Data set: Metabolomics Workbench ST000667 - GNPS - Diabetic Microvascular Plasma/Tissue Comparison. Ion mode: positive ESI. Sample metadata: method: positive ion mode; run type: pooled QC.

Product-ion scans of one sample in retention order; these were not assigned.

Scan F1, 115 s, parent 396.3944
396.3909 | 100
149.0234 | 37
353.3527 | 30
70.0683 | 15
379.2064 | 14
310.3071 | 12
308.2892 | 10
261.1430 | 7
339.3478 | 6
379.3056 | 5
57.0735 | 5
196.1236 | 5
379.2290 | 4
379.3197 | 4
275.9366 | 4
249.0644 | 3
113.1367 | 3
101.0592 | 2
70.0780 | 2
379.3945 | 2
308.3089 | 2
98.1006 | 2
123.1157 | 1
119.0702 | 1
71.0960 | 1

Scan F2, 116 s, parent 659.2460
459.2775 | 100
195.0359 | 52
133.0866 | 34
460.2788 | 29
659.2413 | 24
177.1131 | 17
641.4705 | 13
89.0610 | 13
657.3928 | 8
415.2579 | 7
642.4647 | 6
371.2336 | 6
265.1661 | 5
641.5013 | 4
221.1374 | 4
116.9697 | 4
525.1603 | 4
309.1925 | 3
235.1485 | 3
372.2319 | 2

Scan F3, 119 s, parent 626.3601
542.3193 | 100
626.3591 | 93
529.3242 | 27
566.2828 | 26
609.2396 | 18
572.3322 | 16
104.1055 | 10
188.0909 | 10
584.2877 | 9
276.0634 | 7
590.3554 | 7
511.3651 | 6
432.1107 | 6
609.2296 | 6
608.3462 | 6
238.0807 | 6
572.3512 | 6
507.1982 | 5
122.0572 | 5
415.2482 | 5
492.3344 | 5
566.2571 | 5
220.0372 | 5
590.3278 | 4
327.2909 | 4
554.3371 | 4
529.3490 | 4
152.0658 | 4
608.3855 | 3
532.3384 | 3
184.0671 | 2
292.3166 | 2

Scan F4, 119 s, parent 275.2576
256.9626 | 100
154.9780 | 92
113.9509 | 80
131.9621 | 63
217.0134 | 40
107.0720 | 33
173.9742 | 24
157.0146 | 23
256.9810 | 22
89.0575 | 21
98.9782 | 20
214.9580 | 20
215.0345 | 20
184.0743 | 18
174.0137 | 18
135.1081 | 5
99.0011 | 4
71.0879 | 4

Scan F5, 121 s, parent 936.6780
936.6779 | 100
723.4262 | 10
723.4705 | 4
532.3325 | 3
265.1684 | 2
177.1141 | 2
784.4885 | 1
427.3708 | 1
133.0857 | 1
934.1733 | 1
104.1073 | 1

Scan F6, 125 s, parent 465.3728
293.3022 | 100
311.3129 | 72
447.2987 | 60
259.0118 | 60
391.2767 | 40
213.0505 | 39
310.3132 | 23
448.2432 | 22
283.1745 | 20
447.3161 | 19
175.0129 | 13
283.0628 | 12
195.0387 | 11
292.2927 | 10
448.2251 | 10
283.0456 | 10
225.0508 | 9
89.0644 | 9
299.0633 | 8
281.0514 | 8
409.1213 | 7
357.0704 | 7
299.0816 | 6
147.0213 | 6
223.0571 | 5
198.0498 | 5
98.9853 | 5
70.0667 | 4
269.0023 | 4
165.0303 | 3

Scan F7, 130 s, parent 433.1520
433.1513 | 100
377.0895 | 54
321.0261 | 22
335.1727 | 11
223.0508 | 9
279.1146 | 7
147.0195 | 6
215.1419 | 6
271.2032 | 6
147.1161 | 6
244.9983 | 5
241.0621 | 3
57.0716 | 2
175.0130 | 2
159.0802 | 2
129.0130 | 1
213.1654 | 1
193.0430 | 1
117.0099 | 1

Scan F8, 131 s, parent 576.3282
576.3299 | 100
531.2703 | 69
119.0857 | 29
397.1987 | 13
263.1244 | 10
411.1762 | 6
133.0633 | 5
433.1612 | 4
235.1420 | 3
307.1155 | 3
263.1396 | 2
243.1012 | 2
135.0804 | 2
261.1146 | 2
129.0540 | 2
88.0748 | 1

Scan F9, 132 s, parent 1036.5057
531.2711 | 100
548.2968 | 39
1036.5037 | 26
397.1978 | 7
547.2669 | 5
119.0854 | 4
411.1778 | 4
263.1273 | 2

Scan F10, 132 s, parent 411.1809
217.0175 | 100
411.1760 | 19
133.0644 | 12
351.0655 | 3

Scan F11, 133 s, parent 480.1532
281.0510 | 100
223.0628 | 75
297.0820 | 59
355.0692 | 40
371.0984 | 35
463.1223 | 29
299.0610 | 19
445.1198 | 18
207.0291 | 18
225.0431 | 16
149.0438 | 13
267.0002 | 11
167.0546 | 7
241.0740 | 5
480.1494 | 5
265.0164 | 5
209.0115 | 5
341.0237 | 5
207.0438 | 4
355.0984 | 4
190.9981 | 4
248.9889 | 3

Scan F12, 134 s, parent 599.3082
531.2713 | 100
599.3107 | 97
119.0845 | 23
69.0465 | 15
539.2244 | 13
538.1796 | 10
411.1773 | 9
263.1255 | 9
397.1995 | 9
582.2348 | 8
539.1932 | 6
111.0896 | 5
539.2899 | 5
219.1735 | 5
133.0650 | 4
397.2168 | 3
261.1107 | 3
307.1143 | 3
414.1544 | 2

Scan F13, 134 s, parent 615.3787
195.0350 | 100
615.3843 | 39
555.2599 | 25
555.2237 | 20
555.2460 | 20
59.0652 | 18
421.2328 | 18
555.1779 | 15
554.2405 | 15
421.2414 | 13
555.2780 | 10
219.1781 | 6
554.2704 | 5
59.0602 | 5
116.9689 | 2

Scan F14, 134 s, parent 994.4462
489.2132 | 100
994.4494 | 44
506.2393 | 27
433.1519 | 22
464.3105 | 21
377.0871 | 20
977.4156 | 9
921.3643 | 7
865.2782 | 5
580.3887 | 4
865.3141 | 2
321.0203 | 2
531.2625 | 2

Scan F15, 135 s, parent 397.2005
119.0852 | 100
397.1984 | 94
263.1316 | 15
296.2043 | 12
315.1606 | 10
314.2078 | 10
161.1011 | 9
135.0821 | 7
150.0247 | 7
107.0829 | 6
216.9474 | 6
356.1822 | 6
149.0208 | 6
296.1921 | 5
295.2032 | 5
158.9784 | 5
135.0730 | 5
117.0672 | 4
295.1889 | 4
196.1295 | 4
380.3329 | 4
379.3207 | 4
133.1013 | 3
89.0676 | 3
133.0695 | 2

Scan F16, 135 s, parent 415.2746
295.1927 | 100
313.2029 | 42
415.2801 | 28
355.2164 | 15
373.2242 | 7
331.2113 | 3
355.2443 | 2
119.0865 | 2
98.9758 | 2
217.0124 | 2

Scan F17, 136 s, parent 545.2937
545.2899 | 100
487.2366 | 25
59.0632 | 20
444.1033 | 9
504.2051 | 8
427.0149 | 4
504.1813 | 2

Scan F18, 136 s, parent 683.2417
683.2415 | 100
195.0344 | 98
427.0094 | 39
445.0089 | 12
116.9682 | 12
589.3318 | 7
232.9841 | 7
445.0228 | 5
366.9511 | 4
296.1982 | 4
445.0360 | 3
153.0879 | 3
117.1092 | 2

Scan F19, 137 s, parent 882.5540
533.2758 | 100
394.3488 | 79
532.2632 | 69
377.3229 | 56
549.3024 | 53
531.2804 | 49
195.1230 | 45
399.2185 | 26
334.2953 | 21
531.2576 | 19
550.3162 | 15
741.4608 | 13
398.2075 | 13
119.0908 | 12
350.3240 | 12
882.5610 | 12
548.2828 | 11
532.2835 | 11
549.2878 | 10
351.3265 | 9
333.3065 | 9
702.2102 | 9
550.2821 | 8
152.0925 | 6
151.0938 | 6
133.0647 | 4
532.2958 | 4

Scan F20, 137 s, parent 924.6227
394.3502 | 100
377.3225 | 76
195.1222 | 30
411.0423 | 13
531.2706 | 9
548.2909 | 3
412.0459 | 3
668.1447 | 3
546.3330 | 3
217.0192 | 3

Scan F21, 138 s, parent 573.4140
573.4115 | 100
453.1819 | 99
471.1904 | 53
513.2017 | 14
195.0340 | 6
532.1753 | 4
256.9633 | 4
515.2728 | 4
379.0324 | 3
317.1868 | 3
513.2628 | 3
469.6717 | 3

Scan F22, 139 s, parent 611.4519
295.1944 | 100
551.4317 | 91
313.2044 | 44
611.4566 | 20
569.4413 | 16
355.2142 | 11
491.2273 | 6
331.2155 | 5
373.2224 | 3
356.0624 | 2
551.2424 | 2

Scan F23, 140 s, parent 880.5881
531.2709 | 100
548.2931 | 41
880.5911 | 23
350.3260 | 11
820.5530 | 8
119.0866 | 7
411.1786 | 7
333.2954 | 6
151.0964 | 6
397.1972 | 5
263.1251 | 5
863.5954 | 2
133.0641 | 2

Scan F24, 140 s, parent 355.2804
355.2808 | 100
295.1935 | 36
313.2040 | 14
331.2142 | 1

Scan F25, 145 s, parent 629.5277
416.2552 | 100
415.2507 | 81
133.0851 | 37
612.4702 | 29
177.1116 | 22
89.0611 | 21
547.3510 | 19
134.0887 | 10
221.1380 | 6
327.1997 | 6
178.1137 | 6
488.2795 | 6
372.2309 | 5
371.2235 | 5
466.2372 | 4
627.4824 | 4

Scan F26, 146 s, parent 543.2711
329.1979 | 100
328.2028 | 98
59.0626 | 61
498.9516 | 55
104.1090 | 50
217.0188 | 36
134.0891 | 35
133.0839 | 35
184.0716 | 17
525.4197 | 14
91.0627 | 12
330.2089 | 11
323.2244 | 11
59.0876 | 5

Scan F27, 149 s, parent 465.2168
235.1463 | 100
331.1432 | 85
220.1246 | 45
237.1619 | 22
223.1472 | 17
465.2168 | 12
281.1069 | 11
361.1978 | 11
197.0725 | 7
119.0870 | 6
167.0610 | 6
313.1353 | 6
299.1254 | 6
225.0688 | 5
222.1413 | 5
311.3078 | 4
131.0846 | 3
236.1215 | 3
205.0983 | 3
251.1392 | 3
195.0386 | 2
405.0753 | 2
207.1167 | 2
143.0848 | 2
193.0990 | 2
208.1272 | 2
145.1031 | 2
403.2242 | 2
421.2244 | 2

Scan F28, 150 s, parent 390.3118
336.3242 | 100
390.3103 | 95
196.0407 | 79
195.0350 | 68
319.2975 | 57
116.9679 | 28
372.0567 | 27
354.3336 | 17
301.2884 | 16
372.3062 | 12
175.1462 | 8
117.9706 | 8
177.1612 | 7
135.1180 | 7
235.1576 | 7
97.1014 | 6
329.9743 | 6
83.0889 | 5
187.1113 | 5
137.1380 | 5
81.0719 | 5
161.1315 | 5
152.9877 | 5
69.0699 | 5
337.3149 | 5
95.0873 | 4
134.9766 | 4
133.1017 | 4
151.1516 | 4
355.0710 | 4
153.9931 | 4
123.1161 | 3
189.1652 | 3
137.1015 | 3
109.1022 | 3
235.2427 | 3

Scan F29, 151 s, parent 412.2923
376.3152 | 100
412.2936 | 65
217.0157 | 36
218.0227 | 25
59.0628 | 9
356.2140 | 7
232.9845 | 5
149.0212 | 5
376.3428 | 5
311.2809 | 3
307.2787 | 2

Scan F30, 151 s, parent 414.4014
376.3134 | 100
414.4027 | 29
354.2248 | 22
59.0630 | 21
293.0016 | 16
312.9639 | 12
294.0140 | 10
378.3174 | 9
251.9945 | 9
377.1304 | 7
233.9827 | 7
232.9738 | 7
369.2337 | 6
177.1651 | 4
372.0363 | 4
354.2556 | 3
311.2983 | 3
165.0827 | 2
